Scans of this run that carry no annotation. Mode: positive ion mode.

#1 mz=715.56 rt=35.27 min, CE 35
Dominant (above 30% of base peak): 573.53; 696.40; 697.45
Intermediate (10-30%): 534.44; 574.52
Minor (below 10%): 516.54; 535.47; 552.14; 575.59

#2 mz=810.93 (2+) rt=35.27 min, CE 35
Dominant (above 30% of base peak): 679.80; 680.51; 736.62
Intermediate (10-30%): 666.18; 722.64; 737.60; 788.14; 793.20; 1164.56; 1165.60

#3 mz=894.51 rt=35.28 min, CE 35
Dominant (above 30% of base peak): 423.36; 567.03; 581.35; 725.11; 743.01
Intermediate (10-30%): 405.32; 424.44; 585.01; 726.24; 760.90

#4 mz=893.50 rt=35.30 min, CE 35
Dominant (above 30% of base peak): 423.28; 567.03; 581.33; 725.06; 743.12
Intermediate (10-30%): 405.37; 599.31
Minor (below 10%): 441.44; 584.77; 760.93

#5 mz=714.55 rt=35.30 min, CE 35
Dominant (above 30% of base peak): 573.49; 696.38
Intermediate (10-30%): 534.51; 574.51
Minor (below 10%): 516.47

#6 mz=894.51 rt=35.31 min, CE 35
Dominant (above 30% of base peak): 423.38; 567.02; 581.37; 725.13; 743.02
Intermediate (10-30%): 405.47; 424.47; 582.39; 584.97; 726.26

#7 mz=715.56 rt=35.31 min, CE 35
Dominant (above 30% of base peak): 573.43; 696.38; 697.37
Intermediate (10-30%): 534.40; 574.50
Minor (below 10%): 516.51; 535.56; 552.09

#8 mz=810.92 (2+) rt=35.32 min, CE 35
Dominant (above 30% of base peak): 680.07; 736.67
Intermediate (10-30%): 666.19; 681.08; 722.67; 737.58; 787.84; 788.64; 1164.53; 1165.59

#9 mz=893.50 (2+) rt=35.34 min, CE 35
Dominant (above 30% of base peak): 423.47; 566.91; 581.37; 725.30; 742.99
Intermediate (10-30%): 405.44; 584.96; 724.69
Minor (below 10%): 599.41; 760.79

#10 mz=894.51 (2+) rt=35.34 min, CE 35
Dominant (above 30% of base peak): 423.38; 567.10; 581.34; 725.12; 742.99
Intermediate (10-30%): 582.38; 585.05; 599.26; 726.13; 760.91

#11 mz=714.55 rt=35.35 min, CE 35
Dominant (above 30% of base peak): 573.50; 696.39
Intermediate (10-30%): 534.45; 574.60
Minor (below 10%): 516.44

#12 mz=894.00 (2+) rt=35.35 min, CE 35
Dominant (above 30% of base peak): 423.32; 567.12; 581.35; 725.09; 742.97
Intermediate (10-30%): 405.37; 585.08
Minor (below 10%): 599.27; 726.28; 760.97

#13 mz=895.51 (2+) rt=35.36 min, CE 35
Dominant (above 30% of base peak): 423.39; 424.36; 567.04; 568.01; 581.27; 582.36; 725.13; 726.19; 742.87; 744.01

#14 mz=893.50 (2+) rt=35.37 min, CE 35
Dominant (above 30% of base peak): 423.39; 567.22; 581.36; 725.11
Intermediate (10-30%): 405.42; 566.61; 584.91; 599.30; 743.06
Minor (below 10%): 760.89

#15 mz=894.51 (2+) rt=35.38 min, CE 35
Dominant (above 30% of base peak): 423.33; 567.00; 581.33; 725.09; 743.02
Intermediate (10-30%): 424.46; 582.42; 585.01; 726.23; 760.93

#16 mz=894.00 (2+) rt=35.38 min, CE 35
Dominant (above 30% of base peak): 423.36; 567.01; 581.30; 725.15; 743.00
Intermediate (10-30%): 405.39; 585.04; 742.33; 760.88
Minor (below 10%): 599.41

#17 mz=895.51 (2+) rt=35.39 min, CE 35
Dominant (above 30% of base peak): 423.37; 424.38; 567.06; 581.33; 582.35; 725.14; 726.14; 742.96; 744.03
Intermediate (10-30%): 568.07

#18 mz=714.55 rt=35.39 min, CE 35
Dominant (above 30% of base peak): 573.50; 696.39
Intermediate (10-30%): 534.45; 574.55
Minor (below 10%): 516.52; 552.04

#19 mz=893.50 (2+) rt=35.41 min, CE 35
Dominant (above 30% of base peak): 423.30; 567.14; 581.40; 725.14; 742.91
Intermediate (10-30%): 405.39; 599.39
Minor (below 10%): 441.33; 584.67; 760.88

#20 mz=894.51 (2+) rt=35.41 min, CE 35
Dominant (above 30% of base peak): 423.35; 567.00; 581.40; 725.12; 743.16
Intermediate (10-30%): 424.45; 582.35; 585.02; 726.23; 742.50

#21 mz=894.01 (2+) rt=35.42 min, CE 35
Dominant (above 30% of base peak): 423.38; 567.12; 581.36; 725.13; 743.00
Intermediate (10-30%): 405.49; 584.96; 599.33; 760.90
Minor (below 10%): 582.49

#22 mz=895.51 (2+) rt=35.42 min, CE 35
Dominant (above 30% of base peak): 423.33; 424.34; 567.02; 567.96; 581.33; 582.42; 725.11; 726.13; 742.98; 743.95

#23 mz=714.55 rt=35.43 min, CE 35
Dominant (above 30% of base peak): 573.48; 696.36
Intermediate (10-30%): 534.44; 574.60
Minor (below 10%): 516.53

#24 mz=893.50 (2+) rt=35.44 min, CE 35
Dominant (above 30% of base peak): 423.39; 566.98; 581.45; 725.13; 743.05
Intermediate (10-30%): 405.39
Minor (below 10%): 441.33; 549.03; 585.16; 599.41

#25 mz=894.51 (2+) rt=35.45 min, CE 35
Dominant (above 30% of base peak): 423.36; 567.05; 581.34; 725.13; 743.10
Intermediate (10-30%): 424.46; 582.45; 585.09; 726.19; 760.93

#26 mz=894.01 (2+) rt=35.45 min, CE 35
Dominant (above 30% of base peak): 423.38; 566.96; 581.36; 725.18; 743.02
Intermediate (10-30%): 405.40; 585.21
Minor (below 10%): 441.29; 599.25; 726.13

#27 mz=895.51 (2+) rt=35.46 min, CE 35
Dominant (above 30% of base peak): 423.38; 424.35; 567.00; 567.99; 581.35; 582.35; 725.09; 726.14; 743.02; 743.95

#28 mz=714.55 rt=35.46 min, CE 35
Dominant (above 30% of base peak): 573.47; 696.44
Intermediate (10-30%): 534.43; 574.58
Minor (below 10%): 516.56; 552.23

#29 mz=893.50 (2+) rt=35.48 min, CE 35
Dominant (above 30% of base peak): 423.38; 566.99; 581.41; 725.11; 742.93
Intermediate (10-30%): 405.50; 599.39
Minor (below 10%): 441.27; 585.17; 760.55

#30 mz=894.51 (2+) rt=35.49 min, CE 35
Dominant (above 30% of base peak): 423.37; 567.00; 581.34; 725.13; 742.99
Intermediate (10-30%): 424.42; 582.40; 584.88; 726.28; 760.83

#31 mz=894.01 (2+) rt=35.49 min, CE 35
Dominant (above 30% of base peak): 423.35; 567.00; 581.35; 725.11; 743.04
Intermediate (10-30%): 405.39; 441.36; 584.96; 742.39
Minor (below 10%): 599.28

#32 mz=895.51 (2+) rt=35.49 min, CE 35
Dominant (above 30% of base peak): 423.40; 424.47; 567.15; 581.38; 582.44; 725.14; 726.12; 743.03; 744.06
Intermediate (10-30%): 568.15

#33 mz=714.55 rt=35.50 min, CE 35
Dominant (above 30% of base peak): 573.44; 696.37
Intermediate (10-30%): 534.39; 574.55
Minor (below 10%): 516.66

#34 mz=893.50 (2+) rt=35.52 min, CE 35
Dominant (above 30% of base peak): 423.36; 567.09; 581.30; 725.25; 743.02
Intermediate (10-30%): 405.43; 584.98; 599.33; 724.62
Minor (below 10%): 760.86

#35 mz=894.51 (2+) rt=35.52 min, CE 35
Dominant (above 30% of base peak): 423.38; 566.98; 581.35; 725.12; 743.05
Intermediate (10-30%): 405.49; 582.42; 584.89; 726.24; 760.84

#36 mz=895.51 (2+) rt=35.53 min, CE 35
Dominant (above 30% of base peak): 423.32; 424.34; 567.04; 568.03; 581.34; 582.41; 725.13; 726.19; 742.93; 743.94

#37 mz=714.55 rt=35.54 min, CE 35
Dominant (above 30% of base peak): 573.50; 696.35
Intermediate (10-30%): 534.52; 574.54
Minor (below 10%): 516.51

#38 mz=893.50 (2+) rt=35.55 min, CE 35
Dominant (above 30% of base peak): 423.46; 567.00; 581.36; 725.19
Intermediate (10-30%): 405.37; 584.99; 599.24; 742.47; 743.09
Minor (below 10%): 760.85

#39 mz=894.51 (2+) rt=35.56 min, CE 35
Dominant (above 30% of base peak): 423.39; 566.97; 581.38; 725.17; 743.08
Intermediate (10-30%): 405.41; 424.43; 582.41; 726.16; 760.85

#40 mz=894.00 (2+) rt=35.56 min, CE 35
Dominant (above 30% of base peak): 423.38; 567.13; 581.38; 725.18; 742.92
Intermediate (10-30%): 405.41; 584.91; 599.35
Minor (below 10%): 726.23; 760.84

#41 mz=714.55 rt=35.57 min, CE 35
Dominant (above 30% of base peak): 573.48; 696.40
Intermediate (10-30%): 534.40; 574.51
Minor (below 10%): 552.32

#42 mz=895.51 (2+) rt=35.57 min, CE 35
Dominant (above 30% of base peak): 423.40; 424.49; 567.01; 568.00; 581.39; 582.39; 725.10; 726.14; 743.14; 744.00

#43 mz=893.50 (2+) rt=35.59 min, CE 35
Dominant (above 30% of base peak): 423.33; 567.06; 581.30; 725.15
Intermediate (10-30%): 405.50; 585.00; 599.29; 743.11
Minor (below 10%): 441.33; 548.98

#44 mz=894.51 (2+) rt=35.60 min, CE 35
Dominant (above 30% of base peak): 423.35; 567.07; 581.35; 725.18; 743.08
Intermediate (10-30%): 405.48; 424.47; 585.20; 726.29; 760.92

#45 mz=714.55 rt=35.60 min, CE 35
Dominant (above 30% of base peak): 573.53; 696.38
Intermediate (10-30%): 534.42; 574.60
Minor (below 10%): 516.49; 552.09

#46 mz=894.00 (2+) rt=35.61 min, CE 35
Dominant (above 30% of base peak): 423.32; 567.04; 581.32; 725.14; 743.01
Intermediate (10-30%): 405.34; 441.27; 584.90; 742.34; 760.90

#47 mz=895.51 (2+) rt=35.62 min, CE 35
Dominant (above 30% of base peak): 423.41; 424.38; 567.09; 568.05; 581.41; 582.43; 725.15; 726.16; 743.14; 744.08

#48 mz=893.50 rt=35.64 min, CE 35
Dominant (above 30% of base peak): 423.43; 567.11; 581.47; 725.14
Intermediate (10-30%): 405.45; 599.39; 743.17
Minor (below 10%): 365.41; 585.01; 742.55

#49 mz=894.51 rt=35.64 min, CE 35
Dominant (above 30% of base peak): 423.35; 566.97; 581.35; 725.12; 743.01
Intermediate (10-30%): 405.37; 424.50; 582.46; 585.01; 726.18

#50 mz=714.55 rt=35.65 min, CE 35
Dominant (above 30% of base peak): 573.48; 696.38
Intermediate (10-30%): 534.43; 574.58
Minor (below 10%): 516.60; 552.07

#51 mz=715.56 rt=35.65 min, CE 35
Dominant (above 30% of base peak): 573.46; 696.36; 697.40
Intermediate (10-30%): 534.39; 574.51
Minor (below 10%): 535.42; 552.13; 575.57

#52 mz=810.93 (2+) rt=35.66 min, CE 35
Dominant (above 30% of base peak): 679.83; 680.56; 736.35; 737.09; 1164.60
Intermediate (10-30%): 666.05; 722.39; 723.18; 788.15; 1165.58

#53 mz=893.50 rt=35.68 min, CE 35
Dominant (above 30% of base peak): 423.39; 566.94; 581.42; 725.09; 742.89
Intermediate (10-30%): 405.41; 584.85
Minor (below 10%): 441.20; 549.03; 599.40

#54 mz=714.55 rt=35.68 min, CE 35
Dominant (above 30% of base peak): 573.50; 696.39
Intermediate (10-30%): 534.40; 574.57
Minor (below 10%): 516.56

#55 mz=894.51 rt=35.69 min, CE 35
Dominant (above 30% of base peak): 423.34; 566.99; 581.43; 725.17; 742.97
Intermediate (10-30%): 424.37; 582.49; 584.91
Minor (below 10%): 599.32; 726.28

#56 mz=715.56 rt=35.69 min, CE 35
Dominant (above 30% of base peak): 573.49; 696.39; 697.41
Intermediate (10-30%): 534.38; 574.52
Minor (below 10%): 535.52; 552.15; 575.55

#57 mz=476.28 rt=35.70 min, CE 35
Dominant (above 30% of base peak): 335.34; 458.22
Intermediate (10-30%): 415.34; 459.32
Minor (below 10%): 243.27; 261.31; 304.29; 336.40

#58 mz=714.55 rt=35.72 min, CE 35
Dominant (above 30% of base peak): 573.52; 696.40
Intermediate (10-30%): 534.43; 574.51
Minor (below 10%): 516.54; 552.18

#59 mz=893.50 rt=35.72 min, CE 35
Dominant (above 30% of base peak): 423.46; 567.29; 581.36; 725.18; 743.04
Intermediate (10-30%): 405.47; 566.68
Minor (below 10%): 549.22; 584.88; 599.28

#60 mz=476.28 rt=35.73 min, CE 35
Dominant (above 30% of base peak): 335.31; 458.25
Intermediate (10-30%): 336.30; 415.22; 459.32
Minor (below 10%): 243.26; 261.40

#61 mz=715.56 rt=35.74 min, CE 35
Dominant (above 30% of base peak): 573.49; 696.37; 697.50
Intermediate (10-30%): 534.41; 574.53
Minor (below 10%): 535.50; 552.06; 575.57

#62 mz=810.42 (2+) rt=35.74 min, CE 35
Dominant (above 30% of base peak): 679.86; 736.66
Intermediate (10-30%): 665.84; 680.60; 722.48; 737.59; 788.13; 1164.62; 1165.63
Minor (below 10%): 666.64

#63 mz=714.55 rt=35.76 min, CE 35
Dominant (above 30% of base peak): 573.45; 696.35
Intermediate (10-30%): 534.38; 574.52
Minor (below 10%): 516.59; 697.47

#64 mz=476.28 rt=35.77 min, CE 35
Dominant (above 30% of base peak): 335.33; 458.22
Intermediate (10-30%): 336.32; 415.20; 459.26
Minor (below 10%): 243.31; 261.31

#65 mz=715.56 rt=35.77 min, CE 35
Dominant (above 30% of base peak): 573.47; 696.40; 697.38
Intermediate (10-30%): 534.40; 574.50
Minor (below 10%): 535.45; 552.12; 575.51

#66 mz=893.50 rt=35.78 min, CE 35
Dominant (above 30% of base peak): 423.42; 567.06; 581.40; 725.22; 743.13
Intermediate (10-30%): 405.44; 585.19
Minor (below 10%): 441.77; 616.83; 742.51

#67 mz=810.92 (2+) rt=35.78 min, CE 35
Dominant (above 30% of base peak): 679.84; 680.63; 736.62
Intermediate (10-30%): 666.13; 722.35; 737.58; 788.15; 1065.52; 1164.61; 1165.60

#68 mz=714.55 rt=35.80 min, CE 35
Dominant (above 30% of base peak): 573.44; 696.40
Intermediate (10-30%): 534.46; 574.49
Minor (below 10%): 552.22

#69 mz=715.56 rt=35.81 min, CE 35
Dominant (above 30% of base peak): 573.50; 696.42; 697.42
Intermediate (10-30%): 534.46; 574.53
Minor (below 10%): 535.53; 552.09; 575.49

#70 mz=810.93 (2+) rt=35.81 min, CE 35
Dominant (above 30% of base peak): 680.11; 736.36; 737.09
Intermediate (10-30%): 666.21; 681.01; 722.70; 788.05; 788.81; 1164.63; 1165.62

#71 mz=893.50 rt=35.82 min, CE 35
Dominant (above 30% of base peak): 423.45; 566.88; 581.55; 725.28
Intermediate (10-30%): 405.46; 580.89; 585.11; 599.48; 742.23; 742.84

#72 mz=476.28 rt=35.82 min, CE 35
Dominant (above 30% of base peak): 335.28; 458.22
Intermediate (10-30%): 336.39; 459.29
Minor (below 10%): 243.19; 261.31; 415.32

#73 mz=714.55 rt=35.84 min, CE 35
Dominant (above 30% of base peak): 573.46; 696.34
Intermediate (10-30%): 534.39; 574.52

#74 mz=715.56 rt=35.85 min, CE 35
Dominant (above 30% of base peak): 573.49; 696.38; 697.39
Intermediate (10-30%): 534.40; 574.51
Minor (below 10%): 535.47; 552.17; 575.51

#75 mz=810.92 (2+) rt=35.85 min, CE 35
Dominant (above 30% of base peak): 680.14; 736.41; 737.13; 1164.63
Intermediate (10-30%): 666.13; 681.09; 722.60; 788.50; 1065.54; 1165.67

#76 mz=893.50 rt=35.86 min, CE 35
Dominant (above 30% of base peak): 423.37; 567.10; 581.40; 725.14; 742.81
Intermediate (10-30%): 405.49; 440.98
Minor (below 10%): 599.09; 632.66; 731.88

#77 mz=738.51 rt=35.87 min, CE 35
Dominant (above 30% of base peak): 597.46; 598.57

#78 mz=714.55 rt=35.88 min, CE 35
Dominant (above 30% of base peak): 573.49; 696.38
Intermediate (10-30%): 534.52; 574.56
Minor (below 10%): 516.48; 552.14; 697.40

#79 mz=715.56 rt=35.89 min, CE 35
Dominant (above 30% of base peak): 573.47; 696.39; 697.51
Intermediate (10-30%): 534.42; 574.50
Minor (below 10%): 535.46; 552.30; 575.61

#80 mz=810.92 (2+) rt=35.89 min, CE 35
Dominant (above 30% of base peak): 666.06; 679.84; 680.58; 722.67; 736.38; 737.09; 1164.61
Intermediate (10-30%): 788.18; 793.19; 1165.62

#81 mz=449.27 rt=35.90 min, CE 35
Dominant (above 30% of base peak): 337.29; 431.07
Minor (below 10%): 169.10; 245.26; 263.23; 338.31

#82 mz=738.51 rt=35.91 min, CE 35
Dominant (above 30% of base peak): 597.47; 598.51
Minor (below 10%): 306.32

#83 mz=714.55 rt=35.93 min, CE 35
Dominant (above 30% of base peak): 573.50; 696.37
Intermediate (10-30%): 534.46; 574.53
Minor (below 10%): 516.50; 552.26

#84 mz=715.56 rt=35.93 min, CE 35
Dominant (above 30% of base peak): 573.49; 696.39; 697.42
Intermediate (10-30%): 534.44; 574.52
Minor (below 10%): 535.50; 552.08; 575.49

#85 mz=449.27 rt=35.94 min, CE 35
Dominant (above 30% of base peak): 337.34; 431.11
Minor (below 10%): 169.10; 187.06; 245.29; 263.30; 338.40

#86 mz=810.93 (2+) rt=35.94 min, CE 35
Dominant (above 30% of base peak): 680.10; 736.63
Intermediate (10-30%): 666.13; 681.11; 722.70; 737.45; 788.10; 1164.56
Minor (below 10%): 1065.56; 1165.53

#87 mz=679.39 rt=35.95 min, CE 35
Dominant (above 30% of base peak): 263.25; 337.34; 355.14; 499.33; 661.36
Intermediate (10-30%): 463.40; 516.64; 567.47; 587.23
Minor (below 10%): 623.35

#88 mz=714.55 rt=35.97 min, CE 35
Dominant (above 30% of base peak): 573.50; 696.37
Intermediate (10-30%): 534.35; 574.59
Minor (below 10%): 516.55

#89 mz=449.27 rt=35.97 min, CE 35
Dominant (above 30% of base peak): 337.31; 431.15
Minor (below 10%): 169.12; 187.08; 245.32; 263.20; 338.47

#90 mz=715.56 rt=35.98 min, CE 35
Dominant (above 30% of base peak): 573.51; 696.39; 697.49
Intermediate (10-30%): 534.45; 574.57
Minor (below 10%): 535.43; 552.05; 575.60

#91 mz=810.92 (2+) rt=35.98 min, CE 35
Dominant (above 30% of base peak): 680.08; 736.62
Intermediate (10-30%): 666.09; 680.94; 722.72; 737.58; 788.18; 1164.60
Minor (below 10%): 1065.53; 1165.60

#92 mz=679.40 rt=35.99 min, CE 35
Dominant (above 30% of base peak): 337.23; 355.23; 499.26; 661.39
Intermediate (10-30%): 245.28; 263.14; 543.45; 553.47; 581.52; 611.73

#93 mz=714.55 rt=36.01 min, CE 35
Dominant (above 30% of base peak): 573.48; 696.37
Intermediate (10-30%): 534.50; 574.60
Minor (below 10%): 516.48

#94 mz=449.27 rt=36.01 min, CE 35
Dominant (above 30% of base peak): 337.37; 431.22
Minor (below 10%): 169.03; 187.07; 245.28; 263.29; 338.41

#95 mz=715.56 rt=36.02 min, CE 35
Dominant (above 30% of base peak): 573.48; 696.36; 697.47
Intermediate (10-30%): 534.43; 574.51
Minor (below 10%): 535.46; 552.20; 575.46

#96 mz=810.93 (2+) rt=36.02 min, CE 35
Dominant (above 30% of base peak): 680.08; 736.64
Intermediate (10-30%): 681.00; 722.64; 737.59; 788.18; 1065.54; 1164.57; 1165.53
Minor (below 10%): 666.58

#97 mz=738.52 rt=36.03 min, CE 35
Dominant (above 30% of base peak): 597.49; 598.45
Minor (below 10%): 304.47

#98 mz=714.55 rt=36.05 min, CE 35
Dominant (above 30% of base peak): 573.50; 696.35
Intermediate (10-30%): 534.40; 574.56
Minor (below 10%): 516.48; 552.03

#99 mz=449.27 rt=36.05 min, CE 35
Dominant (above 30% of base peak): 337.36
Intermediate (10-30%): 431.08
Minor (below 10%): 169.12; 187.11; 245.28; 263.30; 338.44

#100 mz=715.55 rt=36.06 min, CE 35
Dominant (above 30% of base peak): 573.50; 696.36; 697.46
Intermediate (10-30%): 534.41; 574.56
Minor (below 10%): 535.45; 551.95; 575.63

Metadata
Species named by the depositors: Glycine max
Mass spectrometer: LTQ-FT (Thermo Fisher Scientific)
Sample: organism: Glycine max; cultivar: Koitozairai; tissue: green seed
Dataset: Comparison of seed metabolites among soybean varieties
